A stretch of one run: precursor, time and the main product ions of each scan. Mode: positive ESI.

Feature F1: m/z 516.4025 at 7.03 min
(81.0398,10) (137.1086,15) (184.0543,11) (271.1938,12) (272.1989,35) (273.2066,11) (301.2048,100) (302.2082,23) (318.2094,13) (513.4077,8)

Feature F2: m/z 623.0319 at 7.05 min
(393.9655,20) (413.9716,12) (415.9682,11) (455.9850,11) (475.9891,17) (477.9884,28) (540.0053,93) (541.0059,9) (558.0160,25) (623.0317,100)

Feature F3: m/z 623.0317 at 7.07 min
(393.9635,21) (413.9708,14) (415.9644,20) (455.9814,16) (475.9894,20) (477.9857,29) (540.0031,91) (541.0059,12) (558.0124,29) (623.0310,100)

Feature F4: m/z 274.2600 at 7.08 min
(88.0458,13) (106.0594,10) (107.0577,8) (119.0586,7) (147.0890,7) (149.1091,8) (161.1124,12) (189.1462,7) (256.2486,13) (274.2599,100)

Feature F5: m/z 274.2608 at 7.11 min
(93.0379,6) (105.0423,9) (106.0612,15) (109.0748,10) (129.0474,6) (149.1075,7) (204.0788,6) (230.2302,7) (256.2503,10) (274.2614,100)

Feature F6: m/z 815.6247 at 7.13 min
(142.0994,6) (184.0532,22) (365.0930,5) (498.3716,6) (556.4518,3) (558.4725,5) (759.5061,3) (812.6167,4) (813.5672,4) (815.6264,100)

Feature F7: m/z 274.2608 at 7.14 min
(100.0533,5) (105.0420,12) (106.0621,7) (131.0618,7) (148.0611,6) (178.0577,7) (217.1822,5) (230.2330,9) (256.2444,12) (274.2595,100)

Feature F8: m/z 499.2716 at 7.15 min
(109.0742,3) (137.0349,3) (154.9895,3) (205.0517,3) (236.1328,11) (237.1361,3) (365.0958,4) (497.2728,3) (497.3823,5) (499.2719,100)

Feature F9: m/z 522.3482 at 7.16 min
(104.0805,16) (178.9711,9) (184.0544,100) (185.0575,11) (268.2883,8) (365.0936,9) (433.2897,9) (519.2795,9) (520.3335,13) (522.3409,8)

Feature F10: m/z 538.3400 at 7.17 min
(253.0296,49) (282.2674,50) (283.2703,13) (309.0938,67) (310.1004,15) (365.1598,100) (366.1653,21) (421.2259,23) (499.2717,91) (500.2726,30)

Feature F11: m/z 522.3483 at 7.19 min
(184.0536,100) (185.0562,5) (205.0609,5) (228.9742,5) (309.0964,5) (337.2670,7) (365.0992,14) (461.3235,6) (519.3827,6) (520.3534,6)

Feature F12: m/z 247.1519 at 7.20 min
(107.0341,9) (124.0618,100) (148.0654,26) (165.0931,6) (186.0832,5) (189.0956,8) (228.2174,6)

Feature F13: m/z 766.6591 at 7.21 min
(236.1337,13) (474.3757,7) (482.3807,7) (500.3917,13) (502.4069,30) (503.4208,7) (763.5562,6) (763.6101,6) (764.6430,24) (766.6605,100)

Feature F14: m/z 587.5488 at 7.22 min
(122.0706,2) (191.0279,2) (238.1015,2) (242.9238,2) (283.2484,3) (311.2830,2) (365.0982,8) (459.3260,2) (584.4383,2) (587.5472,100)

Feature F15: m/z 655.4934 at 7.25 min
(119.0577,4) (282.2642,4) (301.2046,5) (303.2157,4) (319.2112,6) (337.2627,5) (365.0955,6) (486.2946,4) (653.3967,5) (655.4911,100)

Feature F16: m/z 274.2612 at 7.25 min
(88.0449,5) (93.0410,8) (95.0589,8) (105.0408,5) (106.0607,9) (254.2378,5) (256.2515,12) (257.2472,5) (272.2353,7) (274.2602,100)

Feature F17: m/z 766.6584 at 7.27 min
(236.1342,14) (365.0964,7) (500.3912,14) (501.3897,7) (502.4079,38) (503.4136,13) (763.5867,7) (763.6210,8) (764.6401,26) (766.6580,100)

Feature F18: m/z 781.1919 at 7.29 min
(184.0541,15) (207.9808,4) (223.0461,4) (355.0602,5) (356.0643,4) (357.0579,8) (777.5817,4) (778.6589,7) (779.6694,5) (781.1906,100)

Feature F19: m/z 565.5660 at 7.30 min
(132.0784,8) (281.2823,14) (282.2661,97) (283.2705,18) (299.2946,32) (309.3164,12) (310.3004,100) (311.3033,27) (327.3256,28) (565.5657,11)

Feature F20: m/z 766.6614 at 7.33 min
(236.1329,8) (365.0993,6) (498.3772,5) (500.3911,10) (501.3944,5) (502.4081,26) (503.4071,9) (764.5171,6) (764.6461,34) (766.6585,100)

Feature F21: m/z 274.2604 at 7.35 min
(91.0263,8) (93.0416,5) (102.0639,7) (106.0590,5) (115.0307,5) (205.0530,5) (205.0855,10) (233.1187,8) (256.2478,15) (274.2609,100)

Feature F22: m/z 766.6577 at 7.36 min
(236.1350,11) (365.1002,7) (474.3716,5) (498.3733,8) (500.3956,12) (502.4077,25) (503.4130,5) (763.6282,7) (764.6448,17) (766.6601,100)

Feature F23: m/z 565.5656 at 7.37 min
(281.2823,17) (282.2671,92) (283.2702,20) (299.2944,22) (309.3162,17) (310.2997,100) (311.3027,23) (327.3270,20) (328.3290,5) (565.5648,8)

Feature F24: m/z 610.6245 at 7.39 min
(281.2831,24) (282.2662,100) (283.2689,17) (299.2941,51) (309.3132,25) (310.3013,70) (311.3019,21) (327.3282,50) (328.3306,18) (565.5651,42)

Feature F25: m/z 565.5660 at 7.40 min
(281.2831,20) (282.2669,88) (283.2702,23) (299.2949,19) (309.3157,18) (310.2998,100) (311.3022,21) (327.3281,22) (328.3291,8) (565.5638,7)

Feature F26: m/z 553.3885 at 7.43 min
(122.0714,5) (263.1876,5) (313.1714,100) (314.1720,21) (315.1721,5) (365.1015,7) (550.6245,29) (551.3546,48) (551.6295,19) (553.3864,43)

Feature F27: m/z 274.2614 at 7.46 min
(70.0344,5) (88.0459,5) (175.1257,6) (203.0672,5) (230.2338,12) (254.2365,5) (256.2495,27) (272.1359,6) (274.2609,100)

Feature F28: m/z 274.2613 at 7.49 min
(102.0659,6) (105.0419,5) (106.0591,9) (117.0429,7) (163.1268,5) (218.0873,6) (230.1234,6) (254.2270,6) (256.2493,14) (274.2612,100)

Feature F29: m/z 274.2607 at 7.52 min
(70.0322,6) (88.0476,11) (100.0484,6) (102.0627,10) (117.0402,8) (119.0562,6) (191.0665,11) (233.1169,9) (256.2498,13) (274.2597,100)

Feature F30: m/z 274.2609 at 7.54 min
(88.0444,8) (102.0646,7) (106.0590,8) (107.0581,10) (109.0773,6) (117.0453,6) (233.1173,5) (254.2352,8) (256.2466,27) (274.2607,100)

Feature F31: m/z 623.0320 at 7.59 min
(331.9420,13) (393.9632,22) (413.9697,11) (415.9694,10) (455.9809,18) (475.9906,27) (477.9877,35) (540.0036,81) (558.0117,27) (623.0314,100)

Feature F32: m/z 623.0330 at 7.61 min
(331.9473,28) (393.9644,16) (415.9658,11) (455.9865,20) (475.9926,25) (477.9868,33) (540.0038,93) (541.0073,11) (558.0162,28) (623.0301,100)

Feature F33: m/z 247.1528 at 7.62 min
(117.9550,5) (124.0615,100) (148.0641,12) (245.1962,6)

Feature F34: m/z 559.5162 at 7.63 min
(123.0154,4) (184.9608,5) (223.0786,2) (225.0931,2) (365.0934,6) (379.1723,3) (557.4406,9) (557.4839,8) (557.5717,3) (559.5173,100)

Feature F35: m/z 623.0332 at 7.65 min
(287.9352,9) (393.9618,15) (413.9700,17) (415.9690,13) (455.9868,10) (475.9861,18) (477.9869,28) (540.0035,100) (558.0161,34) (623.0295,99)

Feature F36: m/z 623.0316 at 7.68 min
(393.9706,16) (413.9680,13) (415.9671,12) (455.9800,23) (475.9894,17) (477.9836,43) (540.0021,84) (558.0147,27) (621.4165,10) (623.0317,100)

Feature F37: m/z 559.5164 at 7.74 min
(137.0295,3) (146.8930,3) (184.8697,3) (184.9615,4) (195.1195,3) (205.0542,3) (358.1966,3) (365.0942,10) (557.4299,8) (559.5146,100)

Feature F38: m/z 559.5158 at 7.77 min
(90.9501,3) (101.0435,2) (137.0354,2) (365.0912,7) (557.4360,11) (557.4981,5) (559.5161,100)

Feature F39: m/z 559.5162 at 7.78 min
(123.0144,3) (147.0928,2) (200.9606,4) (219.0469,3) (365.0973,8) (499.2643,3) (557.3092,4) (557.3721,4) (557.4395,13) (559.5167,100)

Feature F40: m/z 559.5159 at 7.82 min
(80.9173,3) (109.0729,3) (176.0437,4) (184.9628,3) (192.9907,3) (203.0329,3) (365.0948,5) (557.2151,3) (557.4251,9) (559.5148,100)

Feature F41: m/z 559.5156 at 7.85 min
(122.0716,2) (184.8707,4) (184.9571,4) (197.0581,2) (205.0493,5) (341.1958,3) (365.0952,6) (557.4272,7) (557.4863,4) (559.5162,100)

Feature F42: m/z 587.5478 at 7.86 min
(166.0748,1) (242.9254,4) (283.2453,4) (311.2813,2) (365.0959,6) (403.2377,2) (459.3187,4) (585.4606,2) (585.5430,2) (587.5468,100)

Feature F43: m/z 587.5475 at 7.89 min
(181.0624,2) (184.9605,2) (233.0984,2) (283.2493,4) (295.1379,2) (311.2813,2) (365.0980,13) (459.3130,2) (585.4530,2) (587.5472,100)

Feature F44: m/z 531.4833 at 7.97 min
(172.0975,3) (184.9576,3) (203.0362,7) (205.0469,5) (211.0764,3) (365.0966,50) (366.0963,9) (529.3220,3) (529.3860,6) (531.4854,100)

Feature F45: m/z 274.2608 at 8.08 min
(88.0462,13) (102.0661,5) (106.0599,11) (155.0622,5) (191.0690,5) (212.2206,6) (254.2344,5) (256.2512,12) (257.2487,6) (274.2604,100)

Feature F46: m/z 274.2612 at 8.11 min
(70.0356,4) (91.0249,3) (102.0634,8) (106.0606,6) (184.9594,4) (230.2328,5) (233.1208,4) (254.2346,11) (256.2487,31) (274.2607,100)

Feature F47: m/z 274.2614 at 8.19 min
(88.0481,12) (106.0589,8) (117.0428,4) (191.0688,4) (217.0896,3) (218.0924,7) (254.2343,7) (256.2495,23) (257.2502,4) (274.2606,100)

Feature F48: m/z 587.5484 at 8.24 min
(176.0417,3) (184.9611,4) (242.9216,3) (284.2669,3) (311.2794,3) (365.0958,6) (459.3125,4) (585.3003,3) (585.4421,18) (587.5479,100)

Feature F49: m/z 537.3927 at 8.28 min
(123.0153,8) (176.0437,6) (184.9591,8) (200.9566,5) (256.2490,7) (282.2681,22) (283.2680,9) (309.1020,5) (535.3300,7) (537.3907,100)

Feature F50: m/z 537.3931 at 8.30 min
(162.0309,6) (184.9587,9) (192.9892,8) (256.2478,10) (282.2660,14) (284.2865,6) (311.2813,7) (341.2015,6) (535.3212,5) (537.3915,100)

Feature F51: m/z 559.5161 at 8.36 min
(172.0168,3) (184.9594,4) (237.0923,3) (252.9525,3) (365.0980,7) (557.2899,3) (557.3381,2) (557.4475,7) (557.5013,6) (559.5166,100)

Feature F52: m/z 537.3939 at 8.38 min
(176.0470,7) (184.9601,11) (200.9562,5) (256.2536,6) (282.2650,16) (341.1974,6) (366.1040,5) (535.2828,6) (535.3243,4) (537.3915,100)

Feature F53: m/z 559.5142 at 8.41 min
(176.0451,2) (184.9632,3) (210.0315,2) (346.9622,2) (357.1903,3) (365.1042,5) (503.3911,2) (557.4383,7) (557.4955,8) (559.5168,100)

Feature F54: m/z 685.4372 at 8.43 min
(683.4376,3) (685.4371,100)

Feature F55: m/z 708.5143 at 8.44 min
(439.1990,10) (495.2625,73) (496.2662,21) (551.3268,100) (552.3289,46) (607.3898,91) (608.3939,47) (663.4551,73) (664.4590,36) (665.4623,8)

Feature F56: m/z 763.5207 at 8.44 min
(101.0433,100) (104.0801,15) (500.4065,3) (502.4029,10) (760.6046,6) (761.5396,3) (761.6206,3)

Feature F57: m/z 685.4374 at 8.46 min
(683.4371,2) (685.4372,100)

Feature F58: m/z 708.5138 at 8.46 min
(439.1983,11) (495.2621,82) (496.2667,28) (551.3267,94) (552.3329,41) (607.3914,100) (608.3939,39) (609.3962,11) (663.4548,68) (664.4575,40)

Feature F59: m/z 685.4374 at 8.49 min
(683.4339,1) (685.4374,100)

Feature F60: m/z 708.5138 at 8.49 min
(439.2006,11) (495.2632,80) (496.2650,28) (551.3271,100) (552.3307,40) (607.3909,99) (608.3954,45) (609.3975,10) (663.4548,75) (664.4589,43)

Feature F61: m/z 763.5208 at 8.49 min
(101.0434,100) (102.0477,5) (103.0604,3) (104.0803,12) (502.4097,4) (551.3274,3) (607.3904,3)

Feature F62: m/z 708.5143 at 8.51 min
(439.1989,18) (495.2639,90) (496.2658,31) (551.3275,100) (552.3309,39) (607.3917,90) (608.3947,42) (609.4000,9) (663.4551,71) (664.4583,34)

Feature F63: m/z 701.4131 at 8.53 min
(162.0256,3) (176.0495,5) (184.9605,7) (360.9357,3) (365.0958,16) (495.2698,7) (698.4538,6) (698.6321,3) (699.4138,18) (701.4112,100)

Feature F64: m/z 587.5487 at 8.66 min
(123.0174,2) (176.0462,3) (184.9613,7) (200.9569,3) (237.0932,2) (311.2831,4) (365.1053,3) (459.3299,4) (585.4576,2) (587.5485,100)

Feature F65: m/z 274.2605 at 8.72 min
(102.0634,4) (106.0587,11) (191.0686,9) (218.0918,8) (230.1278,5) (233.1191,4) (254.2298,5) (256.2496,18) (257.2539,7) (274.2606,100)

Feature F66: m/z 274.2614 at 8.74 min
(88.0458,9) (102.0634,4) (106.0604,9) (155.0650,4) (212.2190,5) (230.1218,4) (230.2311,4) (254.2344,7) (256.2487,12) (274.2615,100)

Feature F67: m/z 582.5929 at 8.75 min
(281.2827,20) (282.2668,100) (283.2707,21) (299.2942,45) (300.2975,11) (521.5291,7) (537.5342,19) (538.5341,6) (580.5988,7)

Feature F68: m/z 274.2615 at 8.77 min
(88.0466,8) (102.0647,5) (105.0438,6) (106.0592,7) (117.0425,6) (135.9022,9) (191.0673,10) (230.2355,5) (256.2499,19) (274.2607,100)

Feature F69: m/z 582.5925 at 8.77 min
(184.9584,7) (281.2837,32) (282.2672,100) (283.2706,20) (299.2946,39) (300.3001,15) (365.0941,7) (521.5240,13) (537.5309,16) (580.5987,9)

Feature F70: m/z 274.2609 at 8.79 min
(88.0463,8) (91.0240,5) (106.0586,8) (117.0431,4) (155.0607,4) (191.0658,6) (205.0870,4) (218.0904,5) (256.2483,22) (274.2603,100)

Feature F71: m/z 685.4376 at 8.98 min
(123.0192,3) (151.0667,4) (176.0460,7) (178.9738,3) (184.9608,3) (341.1991,4) (365.1021,6) (683.4372,42) (683.6204,5) (685.4388,100)

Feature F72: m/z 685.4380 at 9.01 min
(176.0449,3) (184.9589,4) (200.9577,4) (273.1272,3) (341.1945,5) (365.0976,9) (683.3306,4) (683.4333,35) (683.6299,4) (685.4374,100)

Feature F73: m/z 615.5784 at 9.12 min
(134.9815,2) (160.0129,2) (162.0270,2) (184.9613,3) (204.0436,2) (365.0995,7) (366.1058,2) (502.1868,2) (613.3301,3) (615.5806,100)

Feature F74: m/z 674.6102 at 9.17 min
(112.0864,10) (232.1902,22) (301.2514,19) (302.2569,7) (329.2845,52) (330.2856,12) (365.0962,10) (575.5013,6) (672.5972,8) (674.6101,100)

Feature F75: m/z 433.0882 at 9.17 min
(104.9655,6) (158.9427,5) (184.9633,3) (203.0341,16) (365.0968,100) (366.0992,16) (367.1027,3) (387.0789,4)

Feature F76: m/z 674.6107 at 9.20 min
(112.0865,8) (232.1898,29) (301.2521,23) (302.2552,5) (329.2851,53) (330.2882,12) (365.0947,7) (384.3305,6) (672.5936,6) (674.6091,100)

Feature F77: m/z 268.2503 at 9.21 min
(83.0561,11) (97.0725,9) (125.1100,6) (136.0372,29) (142.1331,9) (186.2019,15) (207.1902,6) (226.2372,100) (227.2405,8) (268.2539,16)

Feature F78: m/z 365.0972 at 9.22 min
(90.9477,18) (158.9436,18) (162.0309,6) (184.8672,6) (184.9597,3) (203.0331,25) (226.9355,7) (324.3535,3) (365.0969,100)

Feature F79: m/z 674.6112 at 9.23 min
(112.0862,6) (232.1898,27) (301.2514,24) (302.2556,6) (329.2852,58) (330.2899,13) (365.0976,4) (384.3271,3) (672.5910,5) (674.6105,100)

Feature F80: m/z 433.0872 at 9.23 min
(90.9471,5) (104.9654,4) (158.9420,7) (184.8704,3) (203.0353,14) (365.0967,100) (366.0998,16) (387.0789,5)

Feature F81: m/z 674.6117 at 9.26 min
(112.0855,7) (200.9335,7) (232.1907,20) (233.1947,5) (301.2519,16) (302.2555,4) (329.2851,54) (330.2896,10) (384.3275,4) (674.6111,100)

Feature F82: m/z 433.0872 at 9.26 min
(90.9482,61) (158.9427,74) (164.9927,5) (184.8696,14) (203.0344,13) (226.9357,30) (337.2621,6) (365.0962,100) (366.1025,21) (387.0793,5)

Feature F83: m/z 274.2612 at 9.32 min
(70.0340,4) (71.0550,3) (88.0483,6) (106.0593,8) (212.2211,3) (230.2330,4) (254.2333,5) (256.2502,28) (272.1859,3) (274.2603,100)

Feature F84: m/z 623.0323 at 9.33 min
(393.9637,16) (413.9716,14) (415.9687,14) (455.9849,10) (475.9907,15) (477.9847,30) (540.0041,81) (541.0036,9) (558.0167,22) (623.0328,100)

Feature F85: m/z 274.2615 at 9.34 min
(70.0333,5) (91.0257,5) (100.9405,5) (106.0611,7) (119.0583,5) (218.0924,5) (230.1238,8) (230.2310,6) (256.2448,13) (274.2607,100)

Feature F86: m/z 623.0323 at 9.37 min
(393.9640,20) (413.9722,14) (415.9659,11) (455.9810,11) (475.9900,17) (477.9832,31) (540.0045,90) (541.0036,8) (558.0142,26) (623.0330,100)

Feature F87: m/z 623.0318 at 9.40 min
(393.9633,17) (413.9704,13) (415.9682,9) (455.9817,12) (475.9912,17) (477.9857,30) (540.0040,87) (541.0111,8) (558.0159,27) (623.0326,100)

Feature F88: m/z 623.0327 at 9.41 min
(393.9639,21) (413.9699,13) (415.9670,15) (455.9823,13) (475.9912,19) (477.9841,34) (540.0038,87) (541.0029,9) (558.0151,25) (623.0331,100)

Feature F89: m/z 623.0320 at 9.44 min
(331.9451,10) (393.9630,18) (413.9702,8) (415.9662,12) (455.9817,11) (475.9884,15) (477.9858,26) (540.0035,81) (558.0159,22) (623.0306,100)

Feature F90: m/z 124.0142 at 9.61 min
(72.9056,59) (78.0040,24) (80.0193,35) (81.9070,34) (90.9194,18) (99.9200,100) (106.0007,15) (109.9171,41) (117.9327,17) (124.0143,45)

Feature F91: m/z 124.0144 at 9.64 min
(72.9058,52) (78.0032,29) (80.0183,39) (81.9075,41) (90.9205,19) (96.0155,14) (99.9204,100) (109.9161,29) (117.9327,16) (124.0138,47)

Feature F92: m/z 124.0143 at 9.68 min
(72.9054,73) (78.0026,25) (80.0193,66) (81.0241,8) (81.9072,30) (90.9184,17) (99.9204,100) (108.9308,10) (109.9172,25) (124.0154,35)

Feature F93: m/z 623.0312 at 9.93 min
(393.9629,20) (413.9706,12) (415.9653,14) (455.9839,17) (475.9915,18) (477.9857,36) (540.0033,93) (541.0089,10) (558.0143,27) (623.0325,100)

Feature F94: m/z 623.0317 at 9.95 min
(331.9442,12) (393.9634,19) (413.9700,12) (415.9651,12) (455.9814,19) (475.9886,19) (477.9849,37) (540.0032,94) (558.0148,28) (623.0316,100)

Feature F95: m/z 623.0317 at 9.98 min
(331.9435,10) (393.9637,20) (413.9699,14) (415.9661,13) (455.9849,17) (475.9894,22) (477.9848,36) (540.0029,91) (558.0143,30) (623.0315,100)

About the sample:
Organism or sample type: Tricholoma pardinum
MS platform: impact HD
This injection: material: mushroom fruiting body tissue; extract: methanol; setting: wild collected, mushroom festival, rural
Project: Mount Pisgah Mushrooms 2019 Samples
Keywords: Mushrooms, Mount Pisgah
